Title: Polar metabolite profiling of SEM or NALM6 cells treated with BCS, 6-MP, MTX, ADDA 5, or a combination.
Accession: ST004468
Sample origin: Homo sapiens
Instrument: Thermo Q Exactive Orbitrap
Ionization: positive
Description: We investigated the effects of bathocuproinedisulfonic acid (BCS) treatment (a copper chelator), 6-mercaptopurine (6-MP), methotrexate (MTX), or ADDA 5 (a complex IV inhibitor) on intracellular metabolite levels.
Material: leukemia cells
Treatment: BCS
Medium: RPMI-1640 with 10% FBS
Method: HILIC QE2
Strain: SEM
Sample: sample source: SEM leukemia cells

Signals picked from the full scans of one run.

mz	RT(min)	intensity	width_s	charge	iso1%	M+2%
544.798	18.82	2.4e5	30	-	-	-
302.905	18.82	2.3e5	30	-	-	-
644.339	18.82	2.1e5	12	-	-	-
101.071	18.82	2.0e5	35	-	-	-
425.287	18.82	1.9e5	38	-	-	-
100.752	18.82	1.7e5	19	-	-	-
603.819	18.84	1.2e6	20	-	-	-
645.810	18.84	1.1e6	17	-	-	-
685.828	18.84	9.7e5	19	-	-	-
886.765	18.84	8.5e5	22	-	-	-
937.775	18.84	6.8e5	16	-	-	-
895.784	18.84	6.6e5	23	-	-	-
709.783	18.84	6.6e5	20	-	-	-
84.964	18.84	5.6e5	22	-	-	-
731.752	18.84	5.5e5	20	-	-	-
919.737	18.84	5.1e5	10	-	-	-
250.949	18.84	3.6e5	23	-	-	-
815.746	18.84	3.2e5	33	-	-	-
72.758	18.84	3.2e5	16	-	-	-
941.720	18.84	3.1e5	22	-	-	-
972.720	18.84	3.0e5	17	-	-	-
728.321	18.84	2.8e5	16	-	-	-
606.295	18.84	2.8e5	12	-	-	-
334.865	18.84	2.8e5	22	-	-	-
898.258	18.84	2.8e5	13	-	-	-
890.701	18.84	2.7e5	32	-	-	-
656.830	18.84	2.3e5	25	-	-	-
542.321	18.84	2.2e5	16	-	-	-
615.311	18.84	2.2e5	22	-	-	-
686.329	18.84	2.2e5	25	-	-	-
462.877	18.84	2.0e5	30	-	-	-
854.292	18.84	2.0e5	12	-	-	-
95.217	18.84	1.5e5	12	-	-	-
84.970	18.84	1.4e5	17	-	-	-
499.828	18.86	1.5e6	22	-	-	-
707.810	18.86	1.2e6	19	-	-	-
718.801	18.86	1.1e6	25	-	-	-
771.782	18.86	7.9e5	20	-	-	-
477.846	18.86	6.9e5	22	-	-	-
340.903	18.86	6.4e5	28	-	-	-
509.850	18.86	6.3e5	25	-	-	-
939.748	18.86	6.1e5	23	-	-	-
625.801	18.86	5.8e5	13	-	-	-
403.885	18.86	5.7e5	26	-	-	-
128.970	18.86	5.5e5	10	-	-	-
677.812	18.86	5.4e5	26	-	-	-
128.915	18.86	4.5e5	22	-	-	-
981.738	18.86	3.9e5	10	-	-	-
837.721	18.86	3.9e5	17	-	-	-
751.773	18.86	3.7e5	10	-	-	-
446.878	18.86	3.1e5	23	-	-	-
488.869	18.86	2.8e5	26	-	-	-
584.311	18.86	2.0e5	9	-	-	-
921.712	18.86	1.9e5	10	-	-	-
75.199	18.86	1.6e5	17	-	-	-
89.417	18.86	1.5e5	9	-	-	-
266.172	18.86	1.5e5	19	-	-	-
844.774	18.89	1.4e6	23	-	-	-
594.804	18.89	1.1e6	20	-	-	-
128.961	18.89	9.2e5	26	-	-	-
413.265	18.89	5.6e5	25	-	-	-
274.935	18.89	5.0e5	29	-	-	-
234.902	18.89	3.8e5	36	-	-	-
274.890	18.89	3.8e5	29	-	-	-
781.302	18.89	3.7e5	19	-	-	-
865.284	18.89	3.4e5	14	-	-	-
773.754	18.89	3.2e5	28	-	-	-
553.312	18.89	3.1e5	19	-	-	-
635.321	18.89	3.0e5	25	-	-	-
949.267	18.89	2.9e5	17	2	97	-
646.311	18.89	2.8e5	22	-	-	-
823.293	18.89	2.6e5	17	-	-	-
803.285	18.89	2.1e5	12	-	-	-
70.315	18.89	1.6e5	23	-	-	-
687.800	18.91	9.5e5	22	-	-	-
875.774	18.91	8.9e5	26	-	-	-
404.886	18.91	4.2e5	26	-	-	-
487.868	18.91	3.7e5	28	-	-	-
739.312	18.91	3.2e5	7	-	-	-
248.931	18.91	2.8e5	29	-	-	-
128.994	18.91	2.6e5	9	-	-	-
562.330	18.91	2.2e5	17	-	-	-
128.979	18.91	1.8e5	30	-	-	-
112.112	18.91	1.7e5	62	-	-	-
531.331	18.91	1.6e5	15	-	-	-
433.331	18.91	1.3e5	66	-	-	-
129.139	18.94	5.1e5	235	-	-	-
128.964	18.94	4.0e5	25	-	-	-
885.795	18.94	2.9e5	26	-	-	-
549.869	18.94	2.3e5	26	-	-	-
163.133	18.94	2.1e5	69	-	-	-
842.800	18.94	1.9e5	25	-	-	-
125.071	18.94	1.6e5	16	-	-	-
234.927	18.96	6.9e5	32	-	-	-
128.992	18.96	3.5e5	33	-	-	-
510.851	18.96	3.0e5	25	-	-	-
180.964	18.96	2.2e5	24	-	-	-
72.081	18.96	1.6e5	33	-	-	-
128.965	18.98	4.2e5	16	-	-	-
128.972	18.98	2.7e5	30	-	-	-
136.062	18.98	2.3e5	72	-	-	-
226.936	18.98	1.4e5	19	-	-	-
315.906	19.01	2.3e5	33	-	-	-
292.908	19.01	1.6e5	23	-	-	-
164.921	19.03	2.2e5	19	-	-	-
420.318	19.03	1.9e5	15	-	-	-
111.055	19.03	1.3e5	59	-	-	-
163.112	19.06	2.0e5	75	-	-	-
144.982	19.06	1.6e5	62	-	-	-
186.912	19.13	1.4e5	10	-	-	-
149.023	19.15	1.5e6	122	1	12	-
74.096	19.15	1.1e6	87	1	6	-
159.113	19.15	2.2e5	56	-	-	-
186.944	19.15	2.0e5	26	-	-	-
140.972	19.18	1.8e5	18	-	-	-
125.071	19.23	1.8e5	49	-	-	-
119.086	19.25	4.6e5	49	-	-	-
714.766	19.25	1.5e5	9	-	-	-
674.747	19.28	2.5e5	8	-	-	-
630.784	19.28	1.8e5	9	-	-	-
158.154	19.28	1.5e5	68	-	-	-
396.848	19.30	1.2e6	11	1	4	5
462.820	19.30	7.7e5	11	-	-	-
502.813	19.30	5.3e5	11	-	-	-
568.784	19.30	5.0e5	9	-	-	-
334.874	19.30	2.4e5	12	-	-	-
224.912	19.30	2.4e5	14	-	-	-
608.777	19.30	2.2e5	9	-	-	-
418.856	19.30	2.2e5	12	-	-	-
440.838	19.30	2.0e5	9	-	-	-
214.090	19.30	1.6e5	65	-	-	-
524.820	19.30	1.5e5	11	-	-	-
546.804	19.30	1.4e5	11	-	-	-
608.803	19.30	1.4e5	11	-	-	-
330.876	19.30	1.4e5	11	-	-	-
584.758	19.33	3.0e5	8	-	-	-
518.787	19.33	2.8e5	9	-	-	-
690.720	19.33	1.6e5	8	-	-	-
268.902	19.33	1.3e5	12	-	-	-
184.920	19.35	1.3e6	14	-	-	-
176.875	19.35	9.1e5	5	-	-	-
412.822	19.35	6.7e5	9	-	-	-
478.794	19.35	4.9e5	9	-	-	-
372.829	19.38	1.0e6	9	1	4	14
494.768	19.38	4.0e5	8	-	-	-
600.732	19.38	2.1e5	9	-	-	-
534.761	19.38	2.0e5	9	-	-	-
350.847	19.38	1.7e5	11	-	-	-
388.803	19.40	7.0e5	12	-	-	-
428.796	19.40	5.1e5	9	-	-	-
616.705	19.40	1.9e5	8	-	-	-
390.801	19.40	1.6e5	9	-	-	-
550.735	19.40	1.5e5	11	-	-	-
78.956	19.43	1.6e6	26	-	-	-
322.832	19.43	1.2e6	14	-	-	-
200.894	19.43	9.3e5	17	-	-	-
444.770	19.43	3.8e5	14	-	-	-
510.742	19.43	3.5e5	9	-	-	-
324.830	19.43	2.4e5	14	-	-	-
202.892	19.43	1.6e5	15	-	-	-
366.822	19.46	1.5e5	15	-	-	-
504.735	19.46	1.4e5	17	-	-	-
466.778	19.46	1.3e5	17	-	-	-
404.777	19.48	5.7e5	17	-	-	-
460.744	19.48	3.1e5	35	-	-	-
526.716	19.48	2.8e5	12	-	-	-
406.775	19.48	1.4e5	20	-	-	-
462.742	19.48	1.4e5	17	-	-	-
338.806	19.51	1.0e6	35	-	-	-
382.796	19.51	2.0e5	35	-	-	-
160.896	19.51	1.6e5	21	-	-	-
135.102	19.53	8.3e5	662	-	-	-
340.804	19.53	2.7e5	35	-	-	-
542.690	19.53	2.1e5	35	-	-	-
218.866	19.53	1.9e5	23	-	-	-
482.752	19.53	1.4e5	34	-	-	-
160.909	19.53	1.3e5	18	-	-	-
96.928	19.56	7.9e5	26	-	-	-
216.868	19.56	7.7e5	24	-	-	-
420.751	19.56	5.1e5	34	-	-	-
476.718	19.56	2.6e5	32	-	-	-
422.749	19.56	1.8e5	34	-	-	-
260.857	19.56	1.6e5	26	-	-	-
354.780	19.61	7.9e5	31	-	-	-
356.778	19.61	3.1e5	31	-	-	-
250.051	19.61	2.0e5	41	-	-	-
498.726	19.61	1.6e5	26	-	-	-
520.709	19.61	1.5e5	32	-	-	-
176.872	19.63	2.1e5	18	-	-	-
176.869	19.63	1.3e5	21	-	-	-
314.787	19.66	9.7e5	24	1	3	36
436.725	19.66	3.9e5	29	-	-	-
232.842	19.66	3.3e5	21	-	-	-
180.872	19.66	2.7e5	24	-	-	-
560.726	19.66	1.5e5	28	-	-	-
370.753	19.68	3.6e5	24	-	-	-
332.162	19.68	1.5e5	40	1	24	-
372.752	19.68	1.5e5	24	-	-	-
276.831	19.71	2.1e5	23	-	-	-
398.769	19.71	2.0e5	29	-	-	-
138.920	19.71	1.4e5	34	-	-	-
135.080	19.73	5.5e5	72	-	-	-
558.663	19.73	1.9e5	29	-	-	-
133.079	19.73	1.8e5	58	-	-	-
492.692	19.73	1.7e5	28	-	-	-
438.723	19.73	1.6e5	28	-	-	-
414.744	19.73	1.5e5	23	-	-	-
237.164	19.73	1.4e5	65	-	-	-
452.699	19.73	1.3e5	23	-	-	-
131.086	19.76	6.0e5	623	-	-	-
171.113	19.79	2.3e5	58	-	-	-
277.199	19.81	1.4e5	55	-	-	-
143.040	19.97	1.3e5	44	-	-	-
